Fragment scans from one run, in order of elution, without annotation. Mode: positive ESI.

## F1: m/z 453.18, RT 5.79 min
| # | Peak m/z | I |
| :-: | :-: | :-: |
| 1 | 95.0492 | 48 |
| 2 | 105.0698 | 49 |
| 3 | 107.0854 | 58 |
| 4 | 109.0649 | 52 |
| 5 | 119.0855 | 56 |
| 6 | 121.0651 | 54 |
| 7 | 159.0808 | 55 |
| 8 | 161.0961 | 49 |
| 9 | 173.0966 | 63 |
| 10 | 189.0911 | 58 |
| 11 | 227.1065 | 49 |
| 12 | 241.1239 | 63 |
| 13 | 255.1017 | 55 |
| 14 | 269.1172 | 66 |
| 15 | 297.1111 | 53 |
| 16 | 311.1273 | 60 |
| 17 | 315.1217 | 59 |
| 18 | 329.1381 | 88 |
| 19 | 339.1229 | 49 |
| 20 | 343.1168 | 60 |
| 21 | 357.1337 | 97 |
| 22 | 375.1425 | 61 |
| 23 | 389.1621 | 68 |
| 24 | 409.1880 | 100 |
| 25 | 417.1460 | 55 |
| 26 | 421.1460 | 74 |
| 27 | 435.1573 | 67 |
| 28 | 447.3485 | 59 |

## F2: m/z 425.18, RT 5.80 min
| # | Peak m/z | I |
| :-: | :-: | :-: |
| 1 | 135.0803 | 17 |
| 2 | 157.1012 | 17 |
| 3 | 213.0921 | 19 |
| 4 | 215.1075 | 17 |
| 5 | 227.1066 | 21 |
| 6 | 229.1220 | 16 |
| 7 | 241.1238 | 22 |
| 8 | 255.1387 | 17 |
| 9 | 269.1169 | 27 |
| 10 | 273.1120 | 17 |
| 11 | 283.1323 | 21 |
| 12 | 287.1277 | 20 |
| 13 | 297.1115 | 20 |
| 14 | 301.1064 | 21 |
| 15 | 301.1425 | 21 |
| 16 | 315.1219 | 25 |
| 17 | 329.1382 | 33 |
| 18 | 343.1544 | 19 |
| 19 | 347.1496 | 28 |
| 20 | 357.1331 | 21 |
| 21 | 361.1247 | 16 |
| 22 | 361.1689 | 21 |
| 23 | 375.1464 | 25 |
| 24 | 389.1597 | 20 |
| 25 | 393.1571 | 17 |
| 26 | 407.1729 | 33 |
| 27 | 408.1670 | 19 |
| 28 | 425.1847 | 100 |

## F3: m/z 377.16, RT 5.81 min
| # | Peak m/z | I |
| :-: | :-: | :-: |
| 1 | 105.0698 | 8 |
| 2 | 119.0856 | 9 |
| 3 | 145.1014 | 9 |
| 4 | 155.0340 | 13 |
| 5 | 157.1011 | 9 |
| 6 | 159.1171 | 60 |
| 7 | 185.0962 | 8 |
| 8 | 197.1329 | 8 |
| 9 | 211.1122 | 13 |
| 10 | 213.1280 | 8 |
| 11 | 225.1281 | 11 |
| 12 | 239.1080 | 9 |
| 13 | 243.1369 | 9 |
| 14 | 253.1223 | 8 |
| 15 | 257.1164 | 10 |
| 16 | 257.1534 | 9 |
| 17 | 267.1373 | 12 |
| 18 | 271.1331 | 13 |
| 19 | 285.1125 | 9 |
| 20 | 285.1484 | 12 |
| 21 | 299.1274 | 12 |
| 22 | 313.1429 | 13 |
| 23 | 317.1388 | 10 |
| 24 | 331.1540 | 14 |
| 25 | 341.1383 | 8 |
| 26 | 345.1366 | 10 |
| 27 | 359.1499 | 25 |
| 28 | 377.1585 | 100 |

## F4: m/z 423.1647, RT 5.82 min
| # | Peak m/z | I |
| :-: | :-: | :-: |
| 1 | 187.1115 | 8 |
| 2 | 197.0962 | 9 |
| 3 | 211.1128 | 8 |
| 4 | 215.1070 | 9 |
| 5 | 229.1229 | 10 |
| 6 | 239.1071 | 9 |
| 7 | 243.1011 | 8 |
| 8 | 253.1222 | 8 |
| 9 | 255.1383 | 8 |
| 10 | 257.1172 | 12 |
| 11 | 267.1042 | 8 |
| 12 | 267.1368 | 8 |
| 13 | 271.1325 | 10 |
| 14 | 285.1114 | 12 |
| 15 | 299.1273 | 13 |
| 16 | 313.1431 | 12 |
| 17 | 317.1377 | 9 |
| 18 | 327.1222 | 11 |
| 19 | 327.1588 | 9 |
| 20 | 345.1338 | 16 |
| 21 | 359.1488 | 10 |
| 22 | 373.1252 | 10 |
| 23 | 377.1573 | 8 |
| 24 | 387.1368 | 8 |
| 25 | 391.1365 | 12 |
| 26 | 405.1486 | 17 |
| 27 | 405.1927 | 11 |
| 28 | 423.1624 | 100 |

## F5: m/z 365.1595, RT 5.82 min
| # | Peak m/z | I |
| :-: | :-: | :-: |
| 1 | 145.1017 | 11 |
| 2 | 157.1013 | 18 |
| 3 | 171.1168 | 17 |
| 4 | 187.1120 | 11 |
| 5 | 199.1119 | 17 |
| 6 | 213.0916 | 11 |
| 7 | 213.1274 | 14 |
| 8 | 217.1229 | 12 |
| 9 | 227.1071 | 18 |
| 10 | 229.1224 | 11 |
| 11 | 231.1379 | 12 |
| 12 | 241.1230 | 19 |
| 13 | 245.1169 | 13 |
| 14 | 255.1387 | 13 |
| 15 | 259.1321 | 19 |
| 16 | 269.1172 | 17 |
| 17 | 273.1484 | 16 |
| 18 | 287.1275 | 22 |
| 19 | 301.1429 | 23 |
| 20 | 305.1378 | 12 |
| 21 | 315.1226 | 12 |
| 22 | 319.1539 | 16 |
| 23 | 329.1378 | 15 |
| 24 | 329.1750 | 13 |
| 25 | 333.1355 | 12 |
| 26 | 347.1490 | 30 |
| 27 | 347.1866 | 16 |
| 28 | 365.1583 | 100 |

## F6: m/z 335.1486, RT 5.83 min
| # | Peak m/z | I |
| :-: | :-: | :-: |
| 1 | 107.0856 | 12 |
| 2 | 119.0857 | 15 |
| 3 | 145.1013 | 12 |
| 4 | 157.1013 | 18 |
| 5 | 159.1165 | 14 |
| 6 | 169.1015 | 12 |
| 7 | 171.1167 | 14 |
| 8 | 173.0964 | 15 |
| 9 | 183.1170 | 14 |
| 10 | 185.1327 | 15 |
| 11 | 187.1114 | 15 |
| 12 | 197.1324 | 14 |
| 13 | 201.0908 | 13 |
| 14 | 201.1277 | 12 |
| 15 | 211.1128 | 13 |
| 16 | 215.1066 | 17 |
| 17 | 229.1223 | 23 |
| 18 | 243.1378 | 27 |
| 19 | 257.1169 | 20 |
| 20 | 271.1329 | 22 |
| 21 | 275.1288 | 15 |
| 22 | 289.1438 | 31 |
| 23 | 299.1273 | 14 |
| 24 | 299.1642 | 13 |
| 25 | 303.1291 | 15 |
| 26 | 317.1395 | 34 |
| 27 | 317.1764 | 14 |
| 28 | 335.1480 | 100 |

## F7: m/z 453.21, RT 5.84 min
| # | Peak m/z | I |
| :-: | :-: | :-: |
| 1 | 107.0855 | 53 |
| 2 | 109.0647 | 55 |
| 3 | 119.0857 | 62 |
| 4 | 145.1011 | 53 |
| 5 | 211.1130 | 63 |
| 6 | 227.1085 | 60 |
| 7 | 241.1223 | 52 |
| 8 | 255.1026 | 68 |
| 9 | 269.1170 | 75 |
| 10 | 283.1325 | 81 |
| 11 | 297.1110 | 52 |
| 12 | 297.1466 | 53 |
| 13 | 311.1262 | 74 |
| 14 | 315.1220 | 63 |
| 15 | 329.1376 | 92 |
| 16 | 339.1211 | 52 |
| 17 | 339.1588 | 52 |
| 18 | 343.1187 | 54 |
| 19 | 357.1336 | 85 |
| 20 | 375.1436 | 92 |
| 21 | 389.1606 | 54 |
| 22 | 393.1539 | 62 |
| 23 | 403.1345 | 67 |
| 24 | 407.1728 | 51 |
| 25 | 417.1520 | 51 |
| 26 | 421.1511 | 81 |
| 27 | 435.1588 | 100 |
| 28 | 447.3458 | 63 |

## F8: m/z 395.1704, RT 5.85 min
| # | Peak m/z | I |
| :-: | :-: | :-: |
| 1 | 119.0857 | 15 |
| 2 | 157.1015 | 14 |
| 3 | 159.1171 | 18 |
| 4 | 171.1169 | 14 |
| 5 | 183.1173 | 14 |
| 6 | 211.1127 | 14 |
| 7 | 215.1069 | 16 |
| 8 | 229.1223 | 18 |
| 9 | 243.1016 | 14 |
| 10 | 243.1382 | 14 |
| 11 | 253.1230 | 14 |
| 12 | 257.1171 | 18 |
| 13 | 271.1328 | 24 |
| 14 | 275.1276 | 15 |
| 15 | 285.1122 | 15 |
| 16 | 285.1482 | 13 |
| 17 | 289.1435 | 13 |
| 18 | 299.1275 | 26 |
| 19 | 303.1227 | 15 |
| 20 | 313.1431 | 16 |
| 21 | 317.1388 | 22 |
| 22 | 331.1540 | 27 |
| 23 | 345.1336 | 18 |
| 24 | 349.1658 | 13 |
| 25 | 359.1494 | 19 |
| 26 | 363.1443 | 20 |
| 27 | 377.1590 | 31 |
| 28 | 395.1685 | 100 |

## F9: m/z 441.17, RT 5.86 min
| # | Peak m/z | I |
| :-: | :-: | :-: |
| 1 | 95.0491 | 24 |
| 2 | 109.0650 | 25 |
| 3 | 121.0650 | 23 |
| 4 | 145.1012 | 23 |
| 5 | 159.0805 | 24 |
| 6 | 171.1170 | 23 |
| 7 | 173.0957 | 26 |
| 8 | 215.1075 | 25 |
| 9 | 227.1090 | 23 |
| 10 | 243.1016 | 26 |
| 11 | 257.1177 | 32 |
| 12 | 271.1324 | 29 |
| 13 | 285.1120 | 33 |
| 14 | 299.1276 | 28 |
| 15 | 303.1227 | 32 |
| 16 | 313.1061 | 25 |
| 17 | 317.1385 | 30 |
| 18 | 327.1222 | 23 |
| 19 | 345.1338 | 49 |
| 20 | 349.1305 | 24 |
| 21 | 359.1487 | 31 |
| 22 | 363.1432 | 38 |
| 23 | 377.1611 | 27 |
| 24 | 391.1401 | 39 |
| 25 | 405.1485 | 27 |
| 26 | 409.1477 | 29 |
| 27 | 423.1641 | 26 |
| 28 | 441.1661 | 100 |

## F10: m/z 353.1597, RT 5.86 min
| # | Peak m/z | I |
| :-: | :-: | :-: |
| 1 | 119.0859 | 15 |
| 2 | 145.1011 | 17 |
| 3 | 157.1015 | 16 |
| 4 | 159.1171 | 18 |
| 5 | 173.0963 | 19 |
| 6 | 187.1119 | 23 |
| 7 | 201.0909 | 18 |
| 8 | 201.1277 | 17 |
| 9 | 203.1067 | 16 |
| 10 | 215.1070 | 28 |
| 11 | 219.1020 | 16 |
| 12 | 229.1224 | 29 |
| 13 | 233.1169 | 18 |
| 14 | 243.1015 | 19 |
| 15 | 243.1385 | 20 |
| 16 | 247.1336 | 20 |
| 17 | 257.1171 | 28 |
| 18 | 261.1117 | 24 |
| 19 | 271.1325 | 18 |
| 20 | 275.1275 | 33 |
| 21 | 289.1431 | 30 |
| 22 | 293.1380 | 16 |
| 23 | 303.1227 | 23 |
| 24 | 307.1538 | 19 |
| 25 | 317.1378 | 19 |
| 26 | 335.1488 | 38 |
| 27 | 335.1848 | 15 |
| 28 | 353.1577 | 100 |

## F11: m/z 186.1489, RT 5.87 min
| # | Peak m/z | I |
| :-: | :-: | :-: |
| 1 | 81.0701 | 6 |
| 2 | 91.0543 | 22 |
| 3 | 93.0700 | 21 |
| 4 | 95.0856 | 72 |
| 5 | 100.0758 | 4 |
| 6 | 109.1013 | 78 |
| 7 | 112.1121 | 5 |
| 8 | 119.0856 | 49 |
| 9 | 134.0966 | 13 |
| 10 | 136.1122 | 9 |
| 11 | 137.0962 | 95 |
| 12 | 154.1228 | 33 |
| 13 | 186.1490 | 100 |

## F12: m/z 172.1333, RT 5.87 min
| # | Peak m/z | I |
| :-: | :-: | :-: |
| 1 | 81.0701 | 5 |
| 2 | 83.0857 | 5 |
| 3 | 95.0856 | 7 |
| 4 | 109.1013 | 100 |
| 5 | 111.0805 | 4 |
| 6 | 119.0856 | 8 |
| 7 | 137.0962 | 7 |
| 8 | 155.1068 | 17 |

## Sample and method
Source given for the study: environmental samples
Instrument: Q Exactive
Preparation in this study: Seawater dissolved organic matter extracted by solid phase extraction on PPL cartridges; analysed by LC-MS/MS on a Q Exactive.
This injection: material: coral reef seawater dissolved organic matter; setting: coral reef; extract: PPL solid phase extraction
Project: Coral Reef DOM - HRAMP
